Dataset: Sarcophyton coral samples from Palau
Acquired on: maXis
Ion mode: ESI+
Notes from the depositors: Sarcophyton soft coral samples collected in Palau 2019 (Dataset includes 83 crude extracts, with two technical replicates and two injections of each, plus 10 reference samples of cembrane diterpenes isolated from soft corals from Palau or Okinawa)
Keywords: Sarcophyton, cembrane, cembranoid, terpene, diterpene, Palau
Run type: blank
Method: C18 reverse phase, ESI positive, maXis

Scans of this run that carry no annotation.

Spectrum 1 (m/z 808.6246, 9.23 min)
mzs = [184.051, 185.056, 196.052, 197.054, 294.302, 307.285, 384.319, 392.286, 415.314, 416.316, 667.600, 668.603, 806.709, 808.622]
intensities = [100.0, 6.2, 64.7, 8.1, 7.8, 9.5, 6.2, 12.3, 52.8, 19.3, 21.0, 9.1, 5.6, 9.6]

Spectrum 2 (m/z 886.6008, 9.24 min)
mzs = [104.075, 146.956, 184.050, 321.305, 322.306, 482.354, 635.537, 701.609, 759.534, 760.534, 761.541, 818.608, 819.610, 820.612]
intensities = [14.2, 13.1, 26.7, 19.5, 13.9, 15.6, 18.3, 21.0, 83.3, 42.1, 12.8, 100.0, 59.0, 17.2]

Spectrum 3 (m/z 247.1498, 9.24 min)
mzs = [107.027, 124.057, 125.059, 148.060, 149.063, 165.088, 212.859]
intensities = [7.9, 100.0, 14.0, 28.1, 4.7, 8.0, 4.7]

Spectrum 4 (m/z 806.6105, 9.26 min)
mzs = [184.050, 185.050, 196.052, 307.284, 392.285, 413.296, 415.313, 416.318, 635.535, 665.592, 667.605, 668.604, 803.618, 804.637]
intensities = [84.7, 7.4, 100.0, 11.2, 17.3, 7.2, 67.7, 24.5, 6.9, 9.0, 27.0, 9.5, 28.0, 10.0]

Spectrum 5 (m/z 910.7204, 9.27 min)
mzs = [104.074, 105.079, 132.072, 184.051, 283.990, 303.981, 321.301, 510.394, 518.489, 576.316, 668.598, 851.567, 893.597, 910.716]
intensities = [14.6, 2.5, 3.3, 4.7, 2.5, 2.1, 2.6, 2.3, 4.0, 2.3, 2.4, 2.1, 2.8, 100.0]

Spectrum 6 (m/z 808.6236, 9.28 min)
mzs = [95.053, 98.063, 184.050, 196.051, 294.305, 307.286, 392.284, 415.313, 416.316, 665.590, 667.599, 668.610, 806.694, 808.628]
intensities = [7.3, 9.0, 100.0, 92.0, 8.2, 10.8, 27.6, 67.2, 18.1, 6.5, 21.8, 16.6, 7.1, 13.7]

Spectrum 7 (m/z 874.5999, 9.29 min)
mzs = [184.050, 207.979, 667.602, 668.611, 685.618, 686.623, 689.588, 759.530, 760.534, 787.570, 818.606, 819.607, 872.580, 874.598]
intensities = [8.8, 100.0, 16.4, 14.4, 10.0, 18.0, 9.8, 20.2, 9.1, 7.6, 27.6, 16.8, 9.9, 34.7]

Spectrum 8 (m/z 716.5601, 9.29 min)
mzs = [95.051, 97.068, 184.050, 185.055, 233.208, 294.268, 325.264, 326.266, 349.187, 392.284, 428.367, 575.513, 577.552, 578.557]
intensities = [4.3, 3.5, 100.0, 3.0, 4.7, 3.7, 18.9, 4.2, 3.1, 3.1, 3.6, 5.7, 12.6, 5.3]

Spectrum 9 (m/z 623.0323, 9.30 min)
mzs = [289.928, 331.942, 351.949, 393.963, 413.967, 415.966, 455.981, 457.977, 475.990, 477.985, 540.004, 541.007, 558.015, 623.032]
intensities = [5.8, 10.6, 7.5, 17.3, 11.5, 12.6, 16.9, 6.4, 18.8, 34.1, 83.6, 10.5, 26.9, 100.0]

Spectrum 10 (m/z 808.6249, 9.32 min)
mzs = [131.058, 184.050, 185.054, 196.052, 307.290, 392.284, 415.315, 416.315, 610.563, 665.588, 667.604, 668.605, 806.669, 808.632]
intensities = [5.8, 100.0, 5.8, 87.1, 15.1, 20.2, 76.1, 23.0, 8.4, 6.0, 31.5, 9.6, 7.7, 15.8]

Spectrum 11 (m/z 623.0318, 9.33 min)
mzs = [289.927, 331.943, 351.952, 393.962, 413.970, 415.966, 455.982, 457.978, 475.990, 477.986, 540.003, 541.008, 558.015, 623.032]
intensities = [5.2, 9.7, 7.9, 21.8, 10.5, 11.4, 19.8, 6.5, 19.3, 37.0, 96.7, 10.3, 28.3, 100.0]

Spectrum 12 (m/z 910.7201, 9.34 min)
mzs = [86.061, 104.075, 132.076, 146.954, 184.050, 207.978, 576.321, 723.605, 774.555, 825.527, 851.551, 852.572, 907.766, 910.718]
intensities = [2.6, 11.4, 5.0, 3.4, 3.4, 6.4, 2.8, 2.8, 5.2, 2.6, 7.1, 2.6, 3.1, 100.0]

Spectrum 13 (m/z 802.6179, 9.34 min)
mzs = [104.075, 132.074, 184.051, 185.054, 186.056, 415.314, 799.636, 800.608, 802.616]
intensities = [17.6, 7.5, 45.2, 13.0, 7.6, 5.6, 3.5, 100.0, 14.1]

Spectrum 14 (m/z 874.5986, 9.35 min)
mzs = [85.066, 184.049, 207.978, 667.604, 668.610, 685.617, 686.615, 689.581, 759.535, 760.538, 787.571, 818.602, 819.616, 874.600]
intensities = [8.4, 10.0, 100.0, 29.3, 13.7, 8.2, 17.9, 10.6, 24.6, 10.8, 15.1, 34.5, 12.9, 40.8]

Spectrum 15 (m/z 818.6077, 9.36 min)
mzs = [86.061, 146.955, 184.051, 613.557, 614.559, 635.538, 636.540, 637.541, 759.533, 760.536, 761.535, 762.549, 763.517, 818.608]
intensities = [5.0, 22.4, 20.2, 13.5, 7.0, 30.1, 13.8, 2.6, 100.0, 55.5, 10.1, 2.8, 2.9, 68.8]

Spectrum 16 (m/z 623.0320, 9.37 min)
mzs = [331.943, 351.951, 393.962, 413.970, 415.967, 455.982, 457.979, 475.990, 477.985, 478.982, 540.003, 541.006, 558.015, 623.032]
intensities = [8.6, 6.0, 16.1, 11.9, 12.4, 15.1, 6.4, 19.2, 30.4, 5.1, 85.2, 10.4, 24.7, 100.0]

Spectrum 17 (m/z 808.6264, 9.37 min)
mzs = [98.062, 184.050, 185.054, 196.052, 197.053, 307.287, 392.285, 415.312, 416.318, 665.591, 667.603, 668.604, 806.696, 808.625]
intensities = [7.1, 99.8, 10.8, 93.1, 8.6, 9.0, 21.2, 100.0, 30.5, 7.4, 29.7, 14.7, 12.1, 15.4]

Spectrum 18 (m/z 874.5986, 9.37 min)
mzs = [120.935, 184.051, 207.978, 667.603, 668.605, 685.611, 686.618, 687.613, 689.583, 759.535, 787.569, 818.603, 819.607, 874.599]
intensities = [7.0, 11.3, 100.0, 31.5, 16.2, 11.7, 19.3, 6.9, 10.7, 18.8, 15.1, 23.5, 9.5, 36.1]

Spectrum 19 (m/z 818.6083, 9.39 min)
mzs = [85.066, 86.061, 146.955, 184.051, 613.555, 614.558, 635.539, 636.542, 637.546, 759.533, 760.538, 761.539, 763.523, 818.607]
intensities = [2.0, 6.0, 24.6, 17.7, 12.6, 7.9, 30.5, 12.9, 2.4, 100.0, 52.8, 11.8, 2.7, 69.4]

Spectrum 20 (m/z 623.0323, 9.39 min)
mzs = [331.943, 351.950, 393.962, 413.971, 415.965, 455.982, 457.976, 475.989, 477.985, 478.983, 540.004, 541.007, 558.015, 623.031]
intensities = [8.7, 6.5, 15.9, 11.2, 11.7, 14.3, 5.4, 17.5, 32.1, 4.9, 87.3, 9.3, 28.5, 100.0]

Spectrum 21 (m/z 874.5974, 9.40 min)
mzs = [184.052, 207.977, 667.605, 668.604, 686.616, 687.618, 689.585, 759.537, 760.539, 787.566, 818.608, 819.615, 872.586, 874.597]
intensities = [10.6, 100.0, 26.9, 13.2, 11.6, 10.7, 8.9, 24.6, 11.4, 14.0, 29.8, 16.7, 11.0, 31.7]

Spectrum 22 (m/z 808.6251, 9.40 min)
mzs = [128.115, 184.051, 185.051, 196.052, 197.054, 307.286, 392.284, 415.314, 416.319, 665.581, 667.604, 668.604, 806.711, 808.631]
intensities = [6.7, 100.0, 7.3, 86.6, 7.9, 9.5, 13.1, 78.5, 30.8, 11.1, 21.7, 10.7, 6.9, 12.0]

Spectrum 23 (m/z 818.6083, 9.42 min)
mzs = [71.048, 86.061, 146.955, 184.050, 613.556, 614.558, 635.538, 636.541, 637.547, 759.534, 760.536, 761.540, 763.517, 818.607]
intensities = [2.8, 5.4, 22.7, 17.6, 14.0, 7.4, 31.6, 13.6, 3.8, 100.0, 54.6, 11.6, 2.7, 67.0]

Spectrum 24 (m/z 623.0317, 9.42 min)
mzs = [290.914, 331.941, 351.952, 393.962, 413.969, 415.965, 455.982, 457.979, 475.990, 477.986, 540.003, 541.007, 558.015, 623.032]
intensities = [4.5, 8.9, 5.5, 18.9, 10.2, 9.6, 15.9, 4.7, 16.6, 29.3, 81.6, 9.0, 26.1, 100.0]

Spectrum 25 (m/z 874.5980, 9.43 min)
mzs = [120.938, 146.955, 184.050, 207.978, 667.609, 668.607, 685.622, 686.621, 689.585, 759.528, 787.564, 818.615, 872.582, 874.595]
intensities = [12.0, 7.9, 9.3, 100.0, 23.7, 16.4, 8.0, 23.4, 8.7, 20.1, 13.7, 24.5, 10.2, 32.8]

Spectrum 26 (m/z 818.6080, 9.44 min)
mzs = [85.066, 86.061, 146.955, 184.051, 613.555, 614.561, 635.539, 636.540, 637.541, 759.534, 760.536, 761.539, 763.516, 818.608]
intensities = [3.3, 5.1, 24.4, 22.7, 14.7, 5.4, 28.3, 13.9, 3.2, 100.0, 53.3, 11.7, 2.5, 66.8]

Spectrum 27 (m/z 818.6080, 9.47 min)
mzs = [85.065, 86.061, 146.955, 184.051, 613.554, 614.560, 635.538, 636.541, 637.549, 759.533, 760.537, 761.540, 762.548, 818.607]
intensities = [2.7, 5.2, 23.8, 23.6, 13.9, 7.2, 29.9, 13.2, 2.4, 100.0, 54.6, 11.5, 3.9, 70.9]

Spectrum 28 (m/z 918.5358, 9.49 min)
mzs = [104.075, 184.053, 305.967, 306.971, 616.306, 625.222, 626.226, 627.224, 642.226, 643.233, 644.236, 903.526, 916.691, 918.536]
intensities = [10.0, 7.9, 74.4, 15.6, 10.1, 100.0, 26.4, 25.6, 8.2, 29.5, 12.8, 12.7, 6.2, 46.4]

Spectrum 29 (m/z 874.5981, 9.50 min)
mzs = [113.101, 207.978, 667.602, 668.608, 685.615, 686.619, 689.586, 759.532, 760.531, 787.567, 818.607, 819.612, 872.581, 874.604]
intensities = [8.2, 100.0, 46.2, 14.2, 11.5, 22.4, 7.4, 21.9, 12.7, 14.7, 29.5, 18.2, 10.0, 42.8]

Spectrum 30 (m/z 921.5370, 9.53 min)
mzs = [305.967, 593.194, 625.222, 626.222, 627.225, 628.221, 642.221, 643.233, 644.235, 645.225, 903.526, 918.538, 919.536, 921.536]
intensities = [74.2, 9.9, 100.0, 43.2, 40.3, 12.3, 13.3, 42.9, 16.8, 12.4, 12.2, 34.1, 24.8, 11.1]

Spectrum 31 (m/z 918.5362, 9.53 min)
mzs = [104.072, 305.969, 306.970, 616.304, 625.222, 626.225, 627.220, 643.230, 644.238, 645.228, 903.526, 904.531, 916.680, 918.536]
intensities = [9.4, 71.9, 22.8, 8.4, 100.0, 36.8, 20.9, 41.9, 13.2, 8.0, 9.1, 7.3, 7.4, 57.9]

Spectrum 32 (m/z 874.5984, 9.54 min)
mzs = [184.052, 207.978, 667.599, 668.600, 686.620, 689.583, 759.528, 760.541, 787.559, 788.571, 818.607, 819.612, 872.583, 874.600]
intensities = [9.5, 100.0, 19.6, 12.5, 13.6, 6.2, 15.0, 7.9, 9.8, 7.3, 19.7, 8.7, 7.0, 40.6]

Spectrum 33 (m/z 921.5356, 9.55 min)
mzs = [305.967, 306.965, 593.196, 625.222, 626.225, 627.221, 628.223, 643.233, 644.233, 645.230, 903.525, 918.540, 919.540, 921.536]
intensities = [51.3, 8.6, 10.2, 100.0, 45.8, 43.3, 14.7, 46.2, 17.1, 16.3, 14.3, 32.7, 25.0, 13.7]

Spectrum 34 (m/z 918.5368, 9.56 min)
mzs = [305.966, 306.969, 593.196, 616.303, 625.222, 626.226, 627.222, 642.226, 643.233, 644.233, 645.230, 903.527, 916.689, 918.539]
intensities = [59.2, 11.7, 10.1, 8.1, 100.0, 39.7, 28.4, 9.6, 45.9, 14.2, 10.6, 13.4, 9.8, 49.7]

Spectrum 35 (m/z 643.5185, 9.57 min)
mzs = [119.056, 126.002, 262.238, 263.242, 264.253, 280.250, 281.253, 500.478, 501.482, 502.492, 503.496, 518.490, 519.493, 520.502]
intensities = [7.0, 7.4, 72.1, 9.4, 29.6, 31.8, 10.3, 100.0, 36.0, 41.6, 12.9, 89.5, 31.9, 44.3]

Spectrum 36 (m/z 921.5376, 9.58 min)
mzs = [305.968, 593.197, 625.221, 626.225, 627.220, 628.218, 642.223, 643.230, 644.232, 645.233, 903.519, 918.536, 919.537, 921.536]
intensities = [52.6, 10.3, 100.0, 37.7, 37.0, 8.3, 12.7, 43.8, 16.5, 13.6, 12.7, 27.9, 15.5, 15.4]

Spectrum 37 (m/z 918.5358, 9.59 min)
mzs = [305.968, 306.970, 616.303, 625.219, 626.224, 627.222, 642.226, 643.232, 644.237, 645.233, 903.521, 904.528, 916.681, 918.532]
intensities = [76.3, 12.0, 8.2, 100.0, 33.4, 19.0, 7.5, 44.0, 10.6, 11.0, 14.2, 7.2, 8.8, 43.7]

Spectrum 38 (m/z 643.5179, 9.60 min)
mzs = [262.237, 263.241, 264.255, 280.250, 281.253, 500.481, 501.482, 502.491, 503.494, 518.489, 519.497, 520.504, 521.513, 522.520]
intensities = [54.0, 8.4, 30.8, 44.6, 9.8, 93.9, 47.5, 44.4, 9.4, 100.0, 38.9, 44.1, 10.3, 8.0]

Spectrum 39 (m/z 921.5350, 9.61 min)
mzs = [305.968, 306.973, 625.222, 626.226, 627.220, 642.222, 643.232, 644.231, 645.230, 903.519, 904.529, 918.529, 919.537, 921.535]
intensities = [51.3, 8.7, 100.0, 36.8, 35.6, 9.2, 43.9, 16.7, 12.0, 9.1, 9.2, 19.6, 21.8, 12.7]

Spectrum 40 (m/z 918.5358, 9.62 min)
mzs = [305.968, 306.971, 593.192, 616.309, 625.221, 626.227, 627.218, 642.224, 643.232, 644.238, 645.233, 903.522, 916.689, 918.535]
intensities = [49.0, 9.2, 8.1, 6.7, 100.0, 32.4, 20.5, 6.5, 36.8, 13.5, 10.4, 15.3, 5.8, 35.7]

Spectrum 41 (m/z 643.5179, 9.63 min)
mzs = [262.237, 263.240, 264.253, 265.258, 280.248, 281.254, 500.479, 501.482, 502.495, 503.495, 518.491, 519.494, 520.503, 521.505]
intensities = [60.5, 9.7, 28.7, 7.4, 25.8, 10.0, 92.8, 26.5, 40.7, 13.5, 100.0, 22.2, 35.4, 9.2]

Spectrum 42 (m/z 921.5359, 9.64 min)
mzs = [305.968, 306.968, 625.222, 626.224, 627.220, 628.223, 642.225, 643.232, 644.232, 645.229, 903.522, 918.536, 919.539, 921.534]
intensities = [37.9, 6.8, 100.0, 36.1, 38.0, 11.8, 6.8, 35.9, 18.7, 11.5, 12.6, 23.1, 17.7, 9.6]

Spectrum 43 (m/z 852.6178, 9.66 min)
mzs = [85.066, 99.084, 127.118, 141.137, 184.051, 415.312, 425.298, 428.306, 665.586, 666.595, 667.603, 668.606, 669.608, 850.690]
intensities = [8.0, 6.5, 6.6, 7.4, 75.1, 5.0, 6.8, 14.8, 22.2, 10.8, 100.0, 57.3, 14.7, 6.2]

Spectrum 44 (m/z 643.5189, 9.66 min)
mzs = [262.237, 263.240, 264.252, 265.253, 280.248, 281.250, 500.480, 501.485, 502.494, 503.500, 518.492, 519.492, 520.501, 521.512]
intensities = [77.8, 19.2, 40.2, 6.5, 43.8, 10.7, 100.0, 31.1, 37.4, 14.1, 99.3, 30.2, 50.6, 17.1]

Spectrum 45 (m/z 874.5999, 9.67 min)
mzs = [85.067, 184.052, 207.978, 667.604, 668.607, 686.622, 689.587, 759.531, 787.562, 788.574, 818.606, 819.619, 872.586, 874.592]
intensities = [9.9, 8.3, 100.0, 32.3, 21.4, 8.5, 10.5, 16.7, 12.4, 9.4, 23.2, 8.7, 12.7, 38.5]

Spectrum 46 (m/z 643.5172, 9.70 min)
mzs = [262.237, 263.241, 264.252, 280.250, 281.253, 500.478, 501.485, 502.496, 503.494, 518.488, 519.492, 520.501, 521.510, 522.512]
intensities = [75.5, 16.8, 34.4, 37.8, 13.5, 94.0, 35.3, 51.0, 15.4, 100.0, 51.3, 38.7, 12.0, 9.9]

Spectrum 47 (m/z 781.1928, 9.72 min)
mzs = [73.009, 146.954, 184.051, 223.043, 224.046, 299.054, 355.059, 356.061, 357.055, 358.060, 361.019, 639.534, 723.536, 781.193]
intensities = [3.0, 4.7, 9.9, 7.6, 3.4, 3.3, 8.1, 7.6, 6.0, 3.5, 3.0, 3.0, 4.8, 100.0]

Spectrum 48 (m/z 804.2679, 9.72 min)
mzs = [104.074, 132.074, 184.051, 185.054, 196.049, 307.292, 392.287, 393.292, 415.314, 416.319, 667.603, 800.607, 801.610, 802.620]
intensities = [15.9, 11.5, 64.7, 9.4, 11.9, 7.4, 15.5, 6.3, 36.1, 17.1, 11.8, 82.7, 100.0, 46.3]

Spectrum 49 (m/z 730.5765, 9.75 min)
mzs = [135.090, 147.091, 184.051, 308.318, 321.303, 322.309, 325.261, 339.278, 349.190, 350.196, 383.357, 384.359, 406.304, 728.604]
intensities = [11.8, 9.8, 15.5, 12.5, 100.0, 32.1, 50.0, 10.4, 38.9, 10.9, 43.8, 19.4, 17.9, 18.2]

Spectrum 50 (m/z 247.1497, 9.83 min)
mzs = [83.025, 121.071, 124.058, 125.062, 148.060, 149.061, 165.088]
intensities = [8.3, 5.5, 100.0, 8.4, 36.2, 5.6, 18.7]

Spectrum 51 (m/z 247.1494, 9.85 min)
mzs = [80.912, 124.058, 125.062, 148.060, 161.079, 165.090, 189.093, 206.122, 230.874]
intensities = [9.1, 100.0, 5.1, 23.4, 3.9, 17.6, 6.9, 3.4, 6.0]

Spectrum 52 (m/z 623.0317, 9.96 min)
mzs = [262.235, 331.942, 351.949, 393.961, 413.970, 415.965, 455.982, 475.990, 477.984, 478.982, 540.004, 541.008, 558.015, 623.032]
intensities = [4.6, 9.1, 6.8, 19.5, 12.6, 9.2, 17.1, 21.8, 33.3, 4.2, 83.0, 10.4, 29.0, 100.0]

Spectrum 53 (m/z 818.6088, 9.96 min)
mzs = [85.065, 86.061, 146.955, 184.051, 613.555, 614.558, 635.538, 636.543, 637.541, 759.533, 760.535, 761.538, 762.541, 818.606]
intensities = [4.1, 12.4, 24.0, 18.8, 15.5, 8.4, 33.3, 15.6, 4.7, 100.0, 56.5, 16.2, 5.0, 81.4]

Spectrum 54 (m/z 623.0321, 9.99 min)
mzs = [262.238, 289.931, 331.943, 351.949, 393.963, 413.972, 415.965, 455.981, 475.989, 477.985, 540.004, 541.004, 558.016, 623.032]
intensities = [6.8, 6.2, 8.4, 6.8, 19.9, 9.6, 10.4, 12.7, 15.4, 35.4, 82.4, 7.5, 22.3, 100.0]

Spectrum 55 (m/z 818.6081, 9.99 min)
mzs = [86.063, 146.955, 184.051, 613.555, 614.561, 635.539, 636.542, 637.548, 759.534, 760.537, 761.538, 762.542, 815.624, 818.610]
intensities = [5.5, 30.0, 18.3, 12.5, 7.9, 33.8, 11.5, 2.8, 100.0, 55.6, 13.1, 3.2, 3.1, 64.5]

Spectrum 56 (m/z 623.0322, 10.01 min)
mzs = [262.238, 331.942, 393.962, 413.970, 415.966, 455.982, 457.976, 475.989, 477.984, 478.984, 540.004, 541.006, 558.014, 623.031]
intensities = [9.7, 8.1, 15.4, 9.5, 10.0, 15.5, 5.6, 17.2, 27.6, 5.1, 82.6, 9.5, 27.6, 100.0]

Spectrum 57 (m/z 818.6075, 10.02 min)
mzs = [85.064, 86.062, 146.955, 164.967, 184.051, 613.556, 614.558, 635.539, 636.542, 638.560, 759.534, 760.536, 761.542, 818.606]
intensities = [4.4, 6.0, 27.7, 2.9, 13.8, 16.1, 5.2, 28.5, 13.3, 3.2, 100.0, 50.8, 8.9, 62.8]

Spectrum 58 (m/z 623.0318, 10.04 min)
mzs = [262.238, 331.940, 351.950, 393.962, 413.969, 415.965, 455.982, 457.974, 475.988, 477.985, 540.003, 541.008, 558.016, 623.032]
intensities = [8.7, 10.2, 4.7, 15.1, 11.0, 10.5, 15.4, 4.8, 15.7, 29.1, 83.9, 8.1, 27.3, 100.0]

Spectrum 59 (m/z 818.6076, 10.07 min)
mzs = [85.067, 86.061, 146.955, 184.051, 613.555, 614.561, 635.539, 636.536, 637.547, 759.533, 760.536, 761.543, 762.545, 818.608]
intensities = [3.3, 6.5, 20.4, 12.4, 15.1, 6.1, 33.3, 15.7, 3.9, 100.0, 46.1, 9.4, 4.1, 68.8]

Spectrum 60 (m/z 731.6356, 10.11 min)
mzs = [95.051, 135.088, 147.091, 149.106, 161.109, 257.207, 321.303, 322.307, 325.261, 339.284, 383.360, 384.359, 728.013, 729.607]
intensities = [14.7, 23.7, 18.8, 33.3, 24.1, 18.6, 81.5, 20.6, 61.3, 15.6, 100.0, 49.7, 14.5, 15.6]
